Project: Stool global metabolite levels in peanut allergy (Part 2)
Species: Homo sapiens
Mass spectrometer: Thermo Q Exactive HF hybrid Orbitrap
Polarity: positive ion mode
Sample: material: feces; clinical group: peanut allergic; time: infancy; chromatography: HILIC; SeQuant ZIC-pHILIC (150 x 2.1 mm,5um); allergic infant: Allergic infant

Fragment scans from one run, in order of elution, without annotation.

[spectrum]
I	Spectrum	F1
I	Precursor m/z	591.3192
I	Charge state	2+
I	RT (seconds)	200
peak;MZ;relative abundance
1;343.166;100
2;591.318;98
3;136.076;24
4;211.123;21
5;466.234;10
6;210.115;8
7;224.131;8
8;225.139;8
9;239.154;6
10;196.099;5

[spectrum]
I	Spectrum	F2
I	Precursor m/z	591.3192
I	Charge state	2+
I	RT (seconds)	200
peak;MZ;relative abundance
1;343.165;100
2;591.318;95
3;136.076;22
4;211.123;18
5;466.234;10
6;210.115;7
7;225.138;7
8;224.131;6
9;239.154;6
10;467.241;4

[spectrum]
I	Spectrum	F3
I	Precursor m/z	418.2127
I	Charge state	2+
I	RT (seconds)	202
peak;MZ;relative abundance
1;418.213;100
2;294.136;89
3;233.107;17
4;219.092;17
5;165.091;10
6;234.115;9
7;220.100;8
8;245.048;7
9;383.153;7
10;130.065;7

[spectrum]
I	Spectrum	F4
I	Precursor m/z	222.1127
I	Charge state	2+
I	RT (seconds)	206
peak;MZ;relative abundance
1;120.081;100
2;222.113;64
3;166.086;53
4;180.102;30
5;162.091;12
6;176.107;11
7;103.055;10
8;121.089;9
9;79.055;3
10;57.034;3

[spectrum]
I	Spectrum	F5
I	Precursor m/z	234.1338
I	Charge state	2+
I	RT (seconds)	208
peak;MZ;relative abundance
1;104.071;100
2;234.134;30
3;202.108;16
4;216.123;14
5;184.097;8
6;130.050;8
7;72.045;6
8;150.058;6
9;188.071;5
10;216.066;3

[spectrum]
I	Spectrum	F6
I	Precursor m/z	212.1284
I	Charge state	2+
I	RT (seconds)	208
peak;MZ;relative abundance
1;124.076;100
2;212.128;51
3;138.091;22
4;194.118;10
5;166.122;7
6;58.066;7
7;72.081;4
8;77.937;4
9;123.068;3
10;85.174;3

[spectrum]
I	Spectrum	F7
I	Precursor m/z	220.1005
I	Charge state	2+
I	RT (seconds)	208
peak;MZ;relative abundance
1;150.058;100
2;104.053;62
3;172.097;33
4;56.050;20
5;133.032;18
6;61.012;18
7;174.095;12
8;71.050;11
9;126.092;6
10;220.099;4

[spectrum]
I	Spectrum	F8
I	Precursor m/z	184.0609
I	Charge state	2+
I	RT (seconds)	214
peak;MZ;relative abundance
1;166.050;100
2;184.061;41
3;148.039;41
4;124.076;9
5;65.040;6
6;92.050;5
7;166.085;4
8;120.045;4
9;110.060;4
10;138.055;3

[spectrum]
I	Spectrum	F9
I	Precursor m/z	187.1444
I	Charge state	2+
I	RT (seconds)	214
peak;MZ;relative abundance
1;145.134;100
2;187.144;85
3;128.107;75
4;86.097;66
5;131.118;47
6;114.092;40
7;72.082;28
8;72.045;7
9;69.071;7
10;169.134;6

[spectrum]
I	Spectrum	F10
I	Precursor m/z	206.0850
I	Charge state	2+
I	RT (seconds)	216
peak;MZ;relative abundance
1;150.059;100
2;104.053;89
3;158.081;67
4;56.050;39
5;61.012;29
6;160.079;26
7;112.076;21
8;133.032;20
9;57.034;11
10;188.073;4

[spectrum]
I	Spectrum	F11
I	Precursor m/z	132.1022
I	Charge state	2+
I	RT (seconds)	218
peak;MZ;relative abundance
1;86.097;100
2;132.102;5
3;78.608;2
4;107.877;2

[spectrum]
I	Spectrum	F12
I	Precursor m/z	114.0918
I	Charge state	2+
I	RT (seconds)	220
peak;MZ;relative abundance
1;114.092;100
2;79.055;7
3;69.071;5
4;96.081;5
5;55.055;1
6;97.066;1
7;72.081;1
8;70.066;1
9;68.050;1
